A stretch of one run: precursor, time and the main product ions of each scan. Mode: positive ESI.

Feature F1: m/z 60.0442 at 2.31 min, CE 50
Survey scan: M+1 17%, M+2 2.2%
{"mass": [60.044, 43.018, 42.034], "intensity": [100, 34, 1]}

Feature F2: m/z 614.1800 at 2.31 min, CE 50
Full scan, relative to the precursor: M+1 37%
{"mass": [614.181, 496.154, 555.167, 495.147, 481.133, 480.127, 466.106, 479.115, 494.141], "intensity": [100, 80, 80, 51, 13, 9, 5, 3, 3]}

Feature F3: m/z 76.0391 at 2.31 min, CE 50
{"mass": [76.039, 63.861], "intensity": [100, 28]}

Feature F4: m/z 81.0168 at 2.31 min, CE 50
{"mass": [81.017, 65.994, 63.006, 67.702, 70.111], "intensity": [100, 21, 15, 5, 5]}

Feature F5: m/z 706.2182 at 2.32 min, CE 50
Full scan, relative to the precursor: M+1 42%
{"mass": [616.177, 498.150, 521.136, 557.167], "intensity": [100, 99, 87, 82]}

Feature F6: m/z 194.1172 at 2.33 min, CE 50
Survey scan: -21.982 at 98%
{"mass": [135.044, 194.117, 58.065, 107.049], "intensity": [100, 79, 25, 20]}

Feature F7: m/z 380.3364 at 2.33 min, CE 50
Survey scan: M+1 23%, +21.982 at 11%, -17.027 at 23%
{"mass": [82.490, 228.422, 139.863, 80.210, 57.473, 188.854], "intensity": [100, 97, 94, 91, 88, 87]}

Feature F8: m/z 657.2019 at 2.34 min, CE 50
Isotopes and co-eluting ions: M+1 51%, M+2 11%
{"mass": [211.927, 335.971, 114.285, 175.678, 93.779, 127.301, 203.847], "intensity": [100, 97, 93, 93, 92, 84, 76]}

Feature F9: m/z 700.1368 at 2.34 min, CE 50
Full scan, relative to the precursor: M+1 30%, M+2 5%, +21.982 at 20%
{"mass": [132.016, 391.866, 305.843, 497.322, 523.138], "intensity": [100, 87, 81, 81, 79]}

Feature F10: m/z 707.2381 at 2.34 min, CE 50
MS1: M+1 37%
{"mass": [143.962, 176.568, 245.835, 597.819], "intensity": [100, 97, 93, 91]}

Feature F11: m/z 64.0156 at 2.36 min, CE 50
{"mass": [51.106, 40.255, 41.820, 42.202], "intensity": [100, 82, 76, 71]}

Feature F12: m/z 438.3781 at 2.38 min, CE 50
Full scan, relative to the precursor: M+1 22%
{"mass": [89.060, 400.208, 147.097, 74.914, 205.205, 62.051], "intensity": [100, 92, 83, 81, 79, 78]}

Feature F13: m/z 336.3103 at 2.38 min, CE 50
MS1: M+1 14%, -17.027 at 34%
{"mass": [126.051, 59.787, 120.683, 131.892, 87.575, 102.702, 71.433], "intensity": [100, 100, 92, 90, 89, 84, 79]}

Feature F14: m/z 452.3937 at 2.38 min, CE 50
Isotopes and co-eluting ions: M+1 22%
{"mass": [89.060, 88.645], "intensity": [100, 64]}

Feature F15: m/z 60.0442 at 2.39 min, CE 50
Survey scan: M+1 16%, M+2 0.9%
{"mass": [60.044, 43.018, 42.034], "intensity": [100, 36, 1]}

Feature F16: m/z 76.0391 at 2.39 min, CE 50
{"mass": [76.039], "intensity": [100]}

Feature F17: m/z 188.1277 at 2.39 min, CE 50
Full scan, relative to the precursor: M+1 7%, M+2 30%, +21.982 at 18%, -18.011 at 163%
{"mass": [54.769], "intensity": [100]}

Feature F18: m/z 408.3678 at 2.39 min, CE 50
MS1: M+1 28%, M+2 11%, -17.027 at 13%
{"mass": [89.060, 398.108, 80.975, 130.826], "intensity": [100, 83, 74, 73]}

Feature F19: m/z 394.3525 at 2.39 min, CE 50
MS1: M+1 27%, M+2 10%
{"mass": [394.347, 59.972, 227.936, 323.258, 274.891, 321.840], "intensity": [100, 59, 41, 40, 39, 39]}

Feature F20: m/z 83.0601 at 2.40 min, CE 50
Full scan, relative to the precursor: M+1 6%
{"mass": [42.034, 83.060], "intensity": [100, 22]}

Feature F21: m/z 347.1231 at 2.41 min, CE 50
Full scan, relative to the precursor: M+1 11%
{"mass": [347.127, 241.096, 92.049, 252.747, 164.170], "intensity": [100, 98, 70, 61, 60]}

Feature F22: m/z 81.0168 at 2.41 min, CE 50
{"mass": [81.017, 65.994, 63.006, 67.549, 55.106, 51.245, 41.461], "intensity": [100, 23, 12, 6, 6, 6, 6]}

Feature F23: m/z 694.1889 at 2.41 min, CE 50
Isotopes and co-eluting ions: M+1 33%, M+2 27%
{"mass": [616.173, 497.144, 557.166, 498.147, 160.819, 120.065], "intensity": [100, 64, 58, 45, 38, 35]}

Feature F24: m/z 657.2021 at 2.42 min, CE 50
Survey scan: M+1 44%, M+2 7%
{"mass": [216.906, 147.715, 317.112, 96.008], "intensity": [100, 96, 96, 91]}

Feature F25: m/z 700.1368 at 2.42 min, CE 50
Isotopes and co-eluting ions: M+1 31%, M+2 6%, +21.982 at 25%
{"mass": [111.965, 148.661, 185.355, 76.279, 105.273, 96.463], "intensity": [100, 99, 96, 91, 88, 85]}

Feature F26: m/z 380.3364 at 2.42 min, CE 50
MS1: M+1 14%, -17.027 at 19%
{"mass": [94.579, 243.714, 94.593, 65.614, 97.424], "intensity": [100, 85, 79, 76, 75]}

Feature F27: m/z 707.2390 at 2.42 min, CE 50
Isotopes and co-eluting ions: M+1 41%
{"mass": [246.124, 96.062, 558.171, 94.122], "intensity": [100, 93, 92, 91]}

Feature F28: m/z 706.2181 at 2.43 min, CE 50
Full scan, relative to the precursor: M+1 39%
{"mass": [616.177, 498.157, 557.162, 678.148], "intensity": [100, 55, 49, 43]}

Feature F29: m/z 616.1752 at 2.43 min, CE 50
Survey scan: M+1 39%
{"mass": [616.175, 557.162, 498.149, 497.141, 483.126, 482.117, 468.102, 496.134, 481.110, 467.094], "intensity": [100, 62, 60, 39, 13, 7, 5, 3, 3, 2]}

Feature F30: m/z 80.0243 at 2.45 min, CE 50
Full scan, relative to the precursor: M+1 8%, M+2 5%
{"mass": [80.025, 62.014], "intensity": [100, 16]}

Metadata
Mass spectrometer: Thermo Orbitrap Exploris 240
Sample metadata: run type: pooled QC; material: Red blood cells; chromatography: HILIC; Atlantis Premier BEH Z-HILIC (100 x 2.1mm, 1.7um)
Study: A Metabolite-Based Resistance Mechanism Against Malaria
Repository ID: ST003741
